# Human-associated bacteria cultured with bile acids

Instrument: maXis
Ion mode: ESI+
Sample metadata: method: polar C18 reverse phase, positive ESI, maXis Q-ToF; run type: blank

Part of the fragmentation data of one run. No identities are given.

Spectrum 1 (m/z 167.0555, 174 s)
75.0257 4
76.0233 5
80.0480 6
82.0658 3
82.9810 5
83.9284 3
84.9602 100
93.0369 5
95.0617 3
102.9709 6
103.0538 3
107.0871 4
110.9381 6
110.9771 5
113.9617 5
115.0032 4
115.0594 6
120.0804 18
120.9511 5
121.0482 5
133.0128 12
135.9449 5
144.9917 4
149.0511 4
150.9727 4
151.0248 15

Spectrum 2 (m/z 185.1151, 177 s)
82.9495 11
84.9571 11
90.9485 11
97.9684 100
97.9901 9
99.9457 8
100.9325 9
100.9559 7
112.0453 14
113.9617 12
114.9544 8
116.9735 8
118.0530 8
127.9897 14
128.9356 7
131.9742 13
132.9609 13
133.9702 7
136.9533 19
141.9596 8
142.9668 8
148.9664 6
149.0495 11
149.0996 9
156.8993 10
158.9718 8
160.9940 9
178.1044 13

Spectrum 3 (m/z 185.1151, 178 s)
83.0713 8
84.9355 9
84.9596 18
96.0242 10
96.9366 6
97.9350 9
97.9689 100
98.0566 8
98.9707 10
100.9316 10
101.9488 9
112.9466 11
113.9637 23
114.9170 9
116.9732 9
118.9421 9
118.9703 18
120.9983 9
136.9617 9
141.0654 6
141.9587 17
151.9820 8
158.9684 9
164.9859 10
165.9025 8
170.0667 8
174.9815 7
178.9692 8

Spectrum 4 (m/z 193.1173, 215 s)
79.0519 7
82.9338 5
87.9395 5
92.9023 8
107.0485 64
108.0535 6
118.9126 6
123.9655 5
133.0625 11
135.0445 100
145.0133 5
147.9353 6
150.9332 6
171.0526 6
176.0770 7

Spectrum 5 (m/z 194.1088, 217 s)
84.9603 8
102.9475 7
105.0685 8
107.0495 95
107.9575 7
108.0522 7
113.9378 4
116.9919 9
129.0006 8
130.0489 7
131.9709 6
135.0449 100
137.9619 13
171.0532 12
177.0781 7
194.1109 5

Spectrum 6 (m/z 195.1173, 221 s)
91.0509 6
98.0608 7
98.9841 6
107.0486 48
109.9310 7
110.9751 8
123.0193 4
128.0773 15
135.0443 100
136.0548 9
136.9317 7
138.9390 5
143.9377 8
149.0624 5
154.9375 7
161.9581 8
175.0158 7
187.0269 6
191.0619 6

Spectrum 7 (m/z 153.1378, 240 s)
84.9610 6
97.9324 6
108.0804 10
111.0584 12
111.0822 7
121.0662 4
136.0973 9
138.0742 9
146.9910 8
153.1375 100

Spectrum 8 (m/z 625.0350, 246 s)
269.9354 1
289.9449 1
331.9514 2
351.9590 1
393.9708 2
413.9789 2
415.9742 2
455.9857 2
475.9936 4
477.9898 4
478.9878 1
540.0069 13
541.0140 2
558.0166 4
622.0284 100
623.0313 15

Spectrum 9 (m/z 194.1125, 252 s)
90.9018 12
106.9436 5
107.0483 34
108.0503 14
118.9243 4
123.0223 6
124.9891 4
135.0425 100
136.0466 10
138.9692 6
148.9822 5
149.1069 5
151.0275 6
152.0591 4

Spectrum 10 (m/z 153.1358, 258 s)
96.0813 8
110.0213 7
110.0573 5
116.9751 8
125.0880 8
125.1055 7
140.9499 8
153.1378 100

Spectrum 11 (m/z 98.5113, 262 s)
77.9984 21
81.9376 57
82.9389 13
88.9502 15
90.9473 100
96.0114 32

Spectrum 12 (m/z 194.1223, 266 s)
93.0760 8
98.0580 6
105.0695 12
107.0484 64
108.0559 7
120.9397 6
132.9663 6
135.0441 100
136.0466 6
137.0818 5
137.1007 6
154.9444 6
164.9897 6
169.1395 6
171.0529 10
175.0648 6
178.9676 4

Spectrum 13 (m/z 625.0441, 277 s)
393.9702 3
413.9791 1
415.9710 1
455.9900 3
475.9947 3
477.9889 4
540.0054 13
541.0099 3
558.0165 5
559.0161 1
622.0288 100
623.0314 15

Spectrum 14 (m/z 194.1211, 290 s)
79.0579 10
84.9570 4
107.0491 36
123.0917 11
135.0444 100
151.9539 5
168.9872 6
169.0767 9
169.9090 6
194.1191 13

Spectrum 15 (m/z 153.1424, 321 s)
97.0860 9
99.0877 10
105.0617 10
110.0339 5
111.0945 12
125.1072 7
153.1387 100

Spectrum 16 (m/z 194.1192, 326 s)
89.0133 13
105.0684 8
107.0487 67
108.0513 17
135.0447 100
136.0527 8
162.0802 5
169.9206 7
174.0253 9
188.9616 9

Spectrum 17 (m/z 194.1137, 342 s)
98.0577 11
107.0490 57
113.9645 6
130.0195 6
132.0058 5
135.0435 100
136.0469 6
136.1016 3
137.0812 4
140.1450 5
149.0519 7
149.1084 8
170.9438 5
170.9910 6
175.0927 7

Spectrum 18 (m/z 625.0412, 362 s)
351.9663 1
393.9724 2
413.9744 2
415.9726 2
455.9890 3
475.9951 2
477.9868 4
479.0014 1
540.0085 15
541.0020 1
558.0159 5
622.0284 100
623.0318 20

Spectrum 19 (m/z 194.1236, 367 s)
83.0474 8
91.0546 6
95.0516 16
98.0590 7
107.0491 76
108.0473 8
116.0651 10
135.0437 100
136.0442 8
167.0703 6
170.1006 9

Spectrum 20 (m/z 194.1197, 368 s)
107.0496 41
133.1005 5
135.0432 100
136.0463 18

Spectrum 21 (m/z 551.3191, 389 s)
89.0580 6
111.0947 7
128.9529 12
132.9646 6
184.8894 7
188.9277 7
200.9516 15
257.0527 7
290.9891 8
316.2361 7
323.1299 4
344.2242 9
348.9971 4
404.2364 6
409.1158 5
413.9212 7
548.0729 3
549.2925 4
549.3484 7
551.3171 100

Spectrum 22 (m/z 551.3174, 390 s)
80.9500 6
90.9761 5
140.9586 7
160.9479 8
181.0211 8
216.9349 8
226.9489 6
270.8893 5
276.9108 6
291.0348 8
291.1373 4
294.2863 4
321.2090 5
392.8933 7
415.9649 5
428.2237 4
447.2853 6
448.2766 8
533.1002 4
548.1252 5
548.4924 8
549.3353 13
551.3204 100

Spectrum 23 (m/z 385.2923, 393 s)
91.0571 3
134.0745 3
149.0467 9
167.0563 5
169.0357 3
184.8886 4
191.0105 2
207.0321 12
208.0300 3
223.0634 22
225.0428 59
226.0358 3
241.0765 3
253.2026 2
266.9979 5
281.0529 11
283.0267 2
297.2833 4
299.0609 29
313.1175 2
317.0620 3
317.1949 3
370.0822 2
373.0878 3
383.2217 3
383.2705 5
385.2949 100

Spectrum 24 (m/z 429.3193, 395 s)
90.9768 13
128.9516 3
154.9837 2
158.9641 7
184.8869 2
226.9515 7
261.1233 1
324.3318 2
395.1547 1
427.2990 2
429.3188 100

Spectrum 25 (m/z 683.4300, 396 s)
133.0999 9
149.0953 6
158.9642 14
171.0606 7
182.8921 6
200.9495 8
216.9247 11
226.9538 8
240.9112 4
276.1922 5
308.9141 8
310.9808 6
336.9181 6
345.2467 22
350.2067 12
350.8845 5
410.7865 5
412.1062 7
421.1557 13
549.3138 4
557.1725 6
559.3802 6
680.4626 6
683.4341 100

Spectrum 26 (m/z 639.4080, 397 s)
89.0603 10
158.9644 6
185.8892 11
192.9159 5
200.9510 18
227.9569 4
232.9105 6
258.9991 6
309.0362 4
309.9919 6
310.8250 6
310.9272 9
317.0471 6
318.8587 6
320.8624 4
392.8327 6
431.7987 5
433.2347 8
547.1650 5
617.4174 7
631.9584 9
634.1644 7
637.1138 5
637.2396 4
639.4111 100

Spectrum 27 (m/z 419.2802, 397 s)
80.9489 12
90.9770 9
118.9693 8
128.9518 8
158.9618 8
193.0904 10
216.9219 6
217.0533 12
243.0029 9
282.1416 6
299.0616 8
310.1296 6
311.1005 5
343.2138 4
371.9138 6
419.2752 100

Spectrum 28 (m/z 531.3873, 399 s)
90.9783 7
120.9851 14
133.9890 10
135.0012 9
158.9645 13
184.8916 8
186.1379 8
190.9197 6
200.9504 12
251.0530 7
257.0771 5
259.1247 5
270.8925 5
317.0943 7
339.3053 8
374.2171 5
441.0148 7
455.2847 7
473.3175 11
475.2859 7
499.3167 6
529.3710 12
531.3929 100

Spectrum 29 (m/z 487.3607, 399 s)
82.9443 2
148.0293 3
158.9635 11
184.9801 2
228.2317 7
239.0890 2
241.0397 3
247.2438 2
267.0461 2
283.2526 2
284.2401 3
284.2730 3
287.1241 1
345.2491 3
377.2509 3
399.3026 3
427.3646 2
429.2540 2
467.2367 3
467.3026 2
469.1913 2
471.0941 3
485.3070 2
485.3485 8
487.3603 100

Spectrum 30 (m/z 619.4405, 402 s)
131.9593 4
248.9778 5
269.9347 5
274.9326 5
287.9436 4
288.9455 4
289.9491 11
290.9366 4
331.9546 13
348.2260 4
351.9638 9
352.9413 5
353.9558 4
393.9717 16
413.9786 7
415.9652 7
416.9642 7
455.9906 13
457.9812 7
475.9907 16
477.9851 27
478.9884 6
540.0079 54
541.0026 6
558.0109 14
559.0271 4
576.2410 4
619.4393 100

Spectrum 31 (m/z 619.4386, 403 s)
123.0099 5
125.9951 10
184.8926 8
242.9189 5
248.9117 5
249.9917 6
265.9517 5
288.9260 7
289.9502 7
309.9487 9
331.9527 8
333.9504 5
351.9686 8
393.9686 13
411.9770 5
413.9750 11
415.9789 18
455.9899 27
457.9921 10
475.9905 16
477.9897 41
496.0045 5
520.0076 8
539.4144 5
540.0066 100
541.0031 11
558.0136 23
619.4425 93

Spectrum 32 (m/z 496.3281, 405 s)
83.0605 8
90.9765 66
156.9895 10
158.9624 39
176.9786 8
184.8878 14
226.9525 100
242.8474 4
279.1912 8
284.8071 6
295.1479 7
312.8355 5
330.1229 6
346.7886 9
362.9219 8
428.1408 5
437.2088 7
452.2246 7
455.2266 7
459.0666 5
493.2232 16
493.2906 6
493.3558 6
494.2899 7
496.3336 9

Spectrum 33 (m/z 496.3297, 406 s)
83.0609 20
90.9767 52
158.9637 65
184.8875 17
200.9581 8
203.0716 8
226.9098 10
226.9512 100
278.1516 10
307.0286 4
321.1039 9
331.0966 5
340.3227 5
343.2201 7
357.1448 4
359.8505 10
366.0891 8
377.2375 7
412.3355 11
431.3346 6
458.1584 6
477.3238 5
494.3299 11
494.4785 7
496.3325 57

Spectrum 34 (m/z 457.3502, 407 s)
90.9778 6
152.0182 8
184.9006 7
185.8952 3
250.8897 4
252.8798 14
286.2422 5
306.2448 5
320.0682 5
322.8682 4
346.1866 5
383.2806 5
415.8627 5
427.3154 4
454.3012 5
455.2830 4
457.3505 100

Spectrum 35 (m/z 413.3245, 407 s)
129.1036 21
149.1351 12
183.9857 9
184.8888 12
184.9766 6
206.0513 10
343.2262 10
413.3253 100

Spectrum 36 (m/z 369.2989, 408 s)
84.0508 7
135.1168 10
165.9375 7
169.0323 8
173.0187 7
184.8910 14
232.9851 11
233.0651 4
257.1879 9
265.0222 6
266.9937 7
268.9849 6
283.0290 14
285.0137 5
299.0602 16
303.0242 7
367.1272 4
367.2165 7
369.2974 100

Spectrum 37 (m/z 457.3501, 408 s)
119.0843 6
184.8895 10
268.0925 7
320.8654 7
417.1946 5
455.3339 12
455.4402 7
457.3480 100

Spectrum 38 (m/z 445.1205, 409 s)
80.9501 5
128.9559 8
150.0521 5
167.0569 12
170.9618 5
172.9800 5
176.0632 4
184.8889 8
193.1163 4
225.0432 10
227.0291 4
261.1470 6
267.0012 6
299.0700 5
305.0795 7
306.1678 5
326.9796 4
341.0153 4
342.9972 5
343.0245 4
359.0275 9
360.0321 12
361.0352 5
373.0211 6
415.1676 6
425.2414 6
442.3239 7
443.3369 100

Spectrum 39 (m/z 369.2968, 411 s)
96.9240 5
109.1033 9
179.0691 7
184.8890 22
204.8922 10
219.0962 14
231.1716 7
235.0983 10
241.1313 9
245.2236 9
254.9942 7
281.0528 10
284.2675 7
285.0135 5
286.0049 9
324.3272 17
369.2946 100

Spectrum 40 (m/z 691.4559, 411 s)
81.0690 10
90.9753 10
140.9683 9
158.9663 11
200.9503 21
212.9301 8
213.0473 9
216.9265 44
226.9516 100
284.8334 12
336.8937 8
348.9368 11
352.9126 8
355.1317 9
359.8771 12
405.8314 11
418.9798 9
419.2253 9
472.9041 8
488.1112 8
488.7549 8
489.2629 8
491.0117 10
537.9828 8
553.5072 8
585.7880 10
630.3189 8
658.9326 8

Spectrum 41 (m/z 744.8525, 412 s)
83.0622 5
95.0778 5
127.0379 5
158.9592 11
185.0954 6
200.9512 100
264.9276 6
265.2545 5
268.9387 8
289.9029 5
308.9958 6
314.2769 6
330.0664 6
336.9279 49
369.9673 5
404.9059 9
406.8304 4
441.8859 6
471.0021 7
472.8142 9
500.1416 6
509.1652 6
523.2633 5
559.5311 5
559.9105 6
605.3631 6
673.5034 6
691.5066 6

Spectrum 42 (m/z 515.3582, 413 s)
128.9518 8
172.9780 4
173.1195 5
184.8883 4
185.8922 5
208.9423 5
252.8775 5
256.1285 4
256.2634 16
257.2831 4
262.8681 4
271.0900 3
273.1273 5
283.2630 16
284.2498 5
302.8577 5
311.2923 3
323.1808 3
345.2431 7
361.1195 3
377.2458 4
389.2502 3
484.3640 4
512.5099 8
513.2230 3
513.2828 5
513.3770 14
515.3552 100

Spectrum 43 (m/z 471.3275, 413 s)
90.9780 10
128.9530 10
184.1546 4
184.8889 6
187.2208 5
200.9522 45
222.9621 8
234.0263 5
250.9709 7
271.1099 6
281.0788 8
283.8775 5
284.2697 8
284.8091 7
303.8582 8
407.0729 5
451.2399 7
455.1613 7
469.3498 14
471.3321 100

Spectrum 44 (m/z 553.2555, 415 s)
80.9461 6
83.0592 6
90.9756 13
128.9550 4
152.1453 4
158.9628 10
161.0168 4
182.8897 4
216.9253 6
226.9558 8
265.1316 5
284.8143 5
299.0546 5
323.0883 4
352.9145 4
391.1541 4
415.0099 5
419.1863 11
425.3098 6
461.3553 4
486.1039 6
493.1428 4
534.5740 4
550.3220 4
550.5306 10
550.6357 15
551.3454 8
553.2603 100

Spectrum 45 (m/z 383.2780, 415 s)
81.0240 9
144.9605 5
147.0820 5
148.9396 7
216.9315 5
274.0847 5
296.2912 7
310.0941 4
318.2428 3
323.1195 6
324.3254 3
344.0622 5
380.3498 7
381.1641 10
381.2701 5
383.2764 100

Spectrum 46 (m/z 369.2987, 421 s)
83.0853 6
128.9507 8
158.9652 9
160.0674 9
162.0951 5
163.0352 9
164.9314 10
184.8889 39
197.0602 10
240.2313 9
255.1264 6
273.1812 10
299.0706 6
369.2968 100

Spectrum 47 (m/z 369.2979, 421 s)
81.0672 4
85.0980 6
128.9521 11
135.1146 6
142.9548 5
175.1203 7
184.8920 47
233.0796 4
268.9419 4
299.1193 4
317.1869 4
329.2457 4
369.2957 100
